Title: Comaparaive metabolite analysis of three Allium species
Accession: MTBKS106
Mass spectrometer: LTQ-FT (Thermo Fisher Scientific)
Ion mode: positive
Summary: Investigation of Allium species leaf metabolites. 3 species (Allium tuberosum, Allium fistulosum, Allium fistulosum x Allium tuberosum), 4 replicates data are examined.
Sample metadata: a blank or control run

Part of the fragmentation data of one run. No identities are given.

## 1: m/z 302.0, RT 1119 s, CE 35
ProductMz: 260.8 278.7
RA: 100 24

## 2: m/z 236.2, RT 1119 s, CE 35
ProductMz: 86.1 87.2 151.1 166.1 221.1
RA: 62 31 11 100 4

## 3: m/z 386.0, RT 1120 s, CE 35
ProductMz: 338.0 338.9 350.0 351.9 353.0 354.9 355.8 356.8 367.1 367.9 370.4 371.0 372.3
RA: 12 15 76 5 95 54 5 3 10 57 37 100 5

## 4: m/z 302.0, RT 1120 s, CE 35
ProductMz: 246.0 260.7 278.2 278.9
RA: 2 100 5 22

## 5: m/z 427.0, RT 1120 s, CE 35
ProductMz: 257.9 278.0 279.2 293.1 306.9 308.0 308.9 314.1 339.6 352.1 355.4 367.0 367.9 380.1 381.1 383.0 385.8 389.5 395.0 396.2 397.1 399.1 404.0 408.2 409.0 410.0 410.9 412.0
RA: 5 38 12 7 4 4 5 4 7 6 13 7 4 5 18 30 11 7 13 4 6 4 12 5 23 4 100 68

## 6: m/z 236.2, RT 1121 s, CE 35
ProductMz: 86.1 87.1 151.0 166.1 221.1
RA: 57 32 8 100 5

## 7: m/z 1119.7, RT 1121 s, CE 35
ProductMz: 633.9 1027.4 1080.9
RA: 100 32 29

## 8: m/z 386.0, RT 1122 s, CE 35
ProductMz: 338.0 339.0 350.0 352.1 353.0 354.9 355.7 356.7 367.2 367.8 370.1 371.0 372.2 372.9
RA: 10 14 75 6 76 50 3 2 10 52 15 100 2 2

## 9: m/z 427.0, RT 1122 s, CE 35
ProductMz: 204.2 260.0 278.2 279.2 337.9 340.0 353.9 354.9 366.1 367.9 380.1 381.2 383.0 384.0 385.0 385.9 394.5 395.3 396.0 403.5 408.1 409.1 410.0 411.0 412.1 415.3 418.3 426.7
RA: 4 4 35 4 7 5 6 5 6 5 11 6 16 6 4 6 5 7 5 4 6 9 13 100 54 4 5 3

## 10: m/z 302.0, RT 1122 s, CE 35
ProductMz: 246.0 260.8 278.8
RA: 3 100 25

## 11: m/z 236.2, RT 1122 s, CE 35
ProductMz: 86.1 87.1 151.1 166.1 221.1
RA: 65 32 9 100 4

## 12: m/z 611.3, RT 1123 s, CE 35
ProductMz: 195.1 196.2 236.3 237.2 365.2 366.1 367.3 368.2 369.2 397.2 398.3 399.2 435.2 436.2 437.2 438.4 448.2 449.2 450.3 578.3 579.4 592.3 593.3
RA: 13 5 6 4 4 11 4 4 10 40 100 17 4 7 13 3 44 98 21 31 9 3 3

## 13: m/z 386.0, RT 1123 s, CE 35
ProductMz: 338.0 338.9 350.0 352.0 353.0 355.0 355.9 367.7 370.1 370.9 372.4 385.8
RA: 11 14 70 4 82 53 2 64 16 100 4 4

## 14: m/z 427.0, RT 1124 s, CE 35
ProductMz: 278.2 279.2 308.2 338.1 339.2 340.3 352.1 353.0 354.0 370.1 379.4 380.2 381.2 383.1 385.9 394.4 395.2 396.0 397.0 398.5 399.3 400.8 404.1 409.1 410.3 411.0 412.1 413.2
RA: 36 10 5 4 6 11 4 7 3 5 3 12 5 9 8 10 3 7 13 13 5 4 5 12 19 100 55 7

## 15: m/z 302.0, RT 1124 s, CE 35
ProductMz: 246.1 260.3 261.0 278.7
RA: 2 15 100 29

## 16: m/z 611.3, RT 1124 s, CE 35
ProductMz: 174.1 195.1 196.1 224.3 236.2 237.2 337.2 365.3 366.3 367.2 368.2 369.2 397.3 398.3 399.3 434.2 435.1 436.1 437.1 438.2 448.2 449.2 450.3 578.3 579.3 592.3 593.3
RA: 2 15 7 2 5 4 2 4 12 3 6 10 41 100 19 2 3 8 15 3 39 99 23 32 9 3 5

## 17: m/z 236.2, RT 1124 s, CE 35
ProductMz: 86.1 87.1 151.2 166.2 221.2
RA: 57 33 9 100 4

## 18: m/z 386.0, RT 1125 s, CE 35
ProductMz: 338.0 339.0 349.9 351.9 353.1 354.9 355.8 367.8 370.8 371.8 372.7 385.8
RA: 9 13 62 3 63 43 3 54 100 3 4 3

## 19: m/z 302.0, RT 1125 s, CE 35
ProductMz: 260.8 278.0 278.8
RA: 100 2 24

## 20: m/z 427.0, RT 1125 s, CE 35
ProductMz: 204.0 264.0 278.1 279.2 294.0 323.0 351.7 352.8 355.1 357.3 380.2 381.2 382.8 383.8 385.7 390.6 395.0 396.0 397.1 398.3 399.1 407.9 408.8 409.9 411.0 412.1 413.0 418.2
RA: 3 2 30 4 3 2 4 3 4 3 10 6 7 3 6 5 5 8 5 8 4 2 7 19 100 34 3 4

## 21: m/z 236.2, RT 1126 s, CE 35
ProductMz: 86.1 87.2 151.1 166.1 221.2
RA: 57 29 12 100 3

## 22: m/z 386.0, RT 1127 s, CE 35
ProductMz: 338.0 339.0 349.9 351.9 353.0 355.0 355.8 356.8 367.7 370.8 372.1 372.9 385.7
RA: 11 11 65 4 72 44 3 2 59 100 3 2 4

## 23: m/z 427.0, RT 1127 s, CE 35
ProductMz: 260.2 278.1 279.1 325.4 335.1 339.4 341.3 354.1 365.9 367.8 379.9 381.0 382.4 383.0 383.9 385.0 386.0 395.0 396.1 398.0 399.1 401.0 404.5 408.2 409.0 410.9 412.1 426.7
RA: 3 33 4 4 3 3 7 3 4 3 3 18 4 8 4 4 6 3 10 3 3 4 3 4 14 100 40 5

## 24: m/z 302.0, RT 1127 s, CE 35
ProductMz: 246.0 260.8 278.2 278.8
RA: 2 100 4 20

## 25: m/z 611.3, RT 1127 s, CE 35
ProductMz: 195.1 196.1 236.2 237.3 337.3 338.2 365.2 366.2 367.1 368.3 369.2 397.2 398.2 399.2 414.2 435.1 436.1 437.1 438.2 448.2 449.2 450.2 578.2 579.3 592.2 593.3
RA: 13 7 8 3 2 2 6 12 3 6 9 44 93 17 2 3 6 13 2 44 100 20 30 8 2 5

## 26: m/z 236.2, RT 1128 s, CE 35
ProductMz: 86.1 87.2 151.2 166.1 221.2
RA: 57 31 9 100 3

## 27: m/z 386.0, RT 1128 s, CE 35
ProductMz: 338.1 339.0 350.1 351.9 353.0 354.9 355.8 367.7 370.2 371.0 372.5 385.7
RA: 11 12 71 3 74 47 3 52 15 100 4 4

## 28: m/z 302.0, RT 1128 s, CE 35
ProductMz: 245.9 260.8 278.2 278.9
RA: 2 100 4 21

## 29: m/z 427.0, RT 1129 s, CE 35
ProductMz: 204.0 250.8 278.1 279.1 305.3 311.1 339.1 351.0 352.0 354.3 366.0 371.0 381.2 382.4 383.0 383.8 385.6 394.3 395.0 396.0 397.5 399.9 408.9 410.1 411.0 411.9 419.1 426.9
RA: 3 2 29 5 4 4 4 4 4 4 4 2 4 6 6 5 4 3 6 7 3 4 14 14 100 42 4 3

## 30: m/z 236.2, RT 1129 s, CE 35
ProductMz: 86.1 87.1 151.2 166.2 221.2
RA: 57 30 8 100 3

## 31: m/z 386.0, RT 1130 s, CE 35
ProductMz: 338.0 339.0 350.0 352.1 353.0 355.0 355.8 356.8 367.1 367.9 370.0 370.9 372.0 372.7
RA: 9 12 69 5 62 42 2 2 6 43 10 100 2 3

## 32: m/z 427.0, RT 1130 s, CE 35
ProductMz: 204.0 278.1 279.2 307.2 309.6 311.1 338.3 351.0 352.0 353.7 367.6 376.1 380.9 381.8 383.1 384.1 385.2 386.0 395.0 396.0 399.3 408.1 409.0 410.2 411.1 412.1
RA: 4 19 5 3 2 3 3 2 3 2 3 4 10 2 10 4 3 4 9 4 3 2 7 10 100 39

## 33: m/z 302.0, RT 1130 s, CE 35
ProductMz: 260.8 278.6
RA: 100 25

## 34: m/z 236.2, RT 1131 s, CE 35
ProductMz: 86.1 87.2 151.1 166.1 221.1
RA: 58 29 10 100 4

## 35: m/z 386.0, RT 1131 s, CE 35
ProductMz: 338.0 339.0 350.0 352.1 353.0 354.9 355.8 367.7 370.1 370.9 372.8
RA: 12 13 72 6 66 49 3 60 13 100 3

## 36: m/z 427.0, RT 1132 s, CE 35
ProductMz: 205.1 255.3 265.1 275.1 278.1 279.1 307.1 309.0 338.0 351.1 354.9 360.8 366.1 367.1 381.0 382.2 383.0 383.8 385.2 386.0 395.2 396.4 397.4 399.1 409.1 410.4 411.0 412.0
RA: 3 2 3 2 26 6 3 3 3 6 6 2 5 3 8 6 3 2 5 5 8 7 7 5 7 12 100 35

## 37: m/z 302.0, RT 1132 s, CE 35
ProductMz: 260.8 278.7
RA: 100 22

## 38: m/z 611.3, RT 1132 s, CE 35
ProductMz: 195.1 196.2 236.2 237.3 349.2 365.2 366.3 367.4 368.2 369.2 397.2 398.2 399.2 414.3 434.2 435.2 436.2 437.2 438.3 448.2 449.2 450.2 578.3 579.3 581.1 592.3 593.3
RA: 12 7 7 3 2 7 10 3 5 7 47 95 17 3 2 3 8 14 2 51 100 23 30 10 2 3 5

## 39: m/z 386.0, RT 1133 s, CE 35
ProductMz: 338.0 339.0 350.0 352.9 354.9 367.2 367.9 370.9 372.7
RA: 9 13 60 67 41 6 40 100 3

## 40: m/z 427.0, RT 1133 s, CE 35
ProductMz: 172.2 204.2 278.1 279.1 307.0 308.2 333.1 354.3 355.1 373.6 380.2 381.0 382.3 383.0 385.4 386.1 391.9 394.9 396.2 404.0 409.0 410.9 411.9 412.9 414.6
RA: 2 2 15 3 2 3 3 4 4 2 5 7 5 7 2 2 2 3 8 2 6 100 36 2 2

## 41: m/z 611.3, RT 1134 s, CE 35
ProductMz: 174.1 192.2 195.1 196.1 224.2 236.1 237.2 349.2 365.3 366.3 367.3 368.3 369.3 370.3 397.3 398.3 399.3 435.3 436.2 437.2 438.1 448.2 449.3 450.3 578.3 579.3 593.3
RA: 4 2 14 5 3 4 4 2 6 10 4 5 12 2 53 100 18 3 8 13 2 45 97 24 31 11 5

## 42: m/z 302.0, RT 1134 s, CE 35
ProductMz: 260.8 278.2 278.9
RA: 100 4 20

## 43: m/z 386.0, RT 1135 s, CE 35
ProductMz: 338.0 339.1 350.0 352.0 353.1 354.9 355.6 367.3 367.9 370.0 371.0 372.5
RA: 9 14 65 5 71 45 2 11 43 13 100 4

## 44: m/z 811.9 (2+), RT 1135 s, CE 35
ProductMz: 666.3 680.3 681.1 722.8 723.6 728.2 736.9 737.6 788.4 789.1 793.7 794.6 802.5 994.4 995.5 1065.5 1066.5 1067.4 1164.8 1165.6 1166.6 1221.6 1222.6 1223.7
RA: 14 44 17 10 6 5 100 29 14 9 9 3 7 3 4 3 6 2 9 14 5 2 7 4

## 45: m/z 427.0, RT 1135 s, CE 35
ProductMz: 172.1 173.8 260.3 278.1 279.1 322.1 336.1 338.1 339.1 352.3 366.0 367.1 369.0 380.1 381.0 382.8 383.7 384.8 385.8 393.1 394.9 396.1 409.1 411.0 411.9 412.9 415.7 427.2
RA: 3 2 2 33 6 3 2 4 5 8 4 2 2 3 7 11 3 4 3 3 5 5 10 100 42 5 3 3

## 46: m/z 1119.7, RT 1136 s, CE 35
ProductMz: 980.2 1071.2 1083.8
RA: 19 100 27

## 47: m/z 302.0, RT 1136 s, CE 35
ProductMz: 246.0 260.8 278.7
RA: 2 100 26

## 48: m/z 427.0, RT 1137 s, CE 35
ProductMz: 278.1 279.1 306.9 308.0 333.1 350.1 352.0 354.2 366.4 367.2 368.1 379.0 380.1 382.1 382.9 384.0 394.2 394.8 396.2 396.9 404.8 408.3 409.2 410.4 411.1 411.9 412.9 427.1
RA: 43 14 6 4 4 5 4 7 5 6 5 7 5 5 15 6 5 7 6 13 5 6 6 17 100 52 4 7

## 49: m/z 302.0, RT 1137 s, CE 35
ProductMz: 260.8 278.1 278.8
RA: 100 2 23

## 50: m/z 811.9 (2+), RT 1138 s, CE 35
ProductMz: 456.2 666.3 667.1 680.3 681.1 722.8 723.7 728.0 737.0 738.0 788.4 789.1 793.2 794.1 802.2 995.5 1065.6 1066.6 1067.5 1164.5 1165.6 1166.6 1221.6 1222.6
RA: 2 9 4 35 19 10 4 4 100 7 13 7 3 6 7 2 4 5 2 7 13 5 2 7

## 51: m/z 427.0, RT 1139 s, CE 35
ProductMz: 278.1 279.0 287.7 310.0 338.2 351.9 354.1 355.1 366.1 380.3 381.1 382.3 383.0 386.0 391.4 395.0 396.2 398.4 403.7 409.2 411.0 412.1
RA: 16 6 2 2 3 4 5 2 3 5 8 2 5 2 4 10 4 2 2 10 100 20
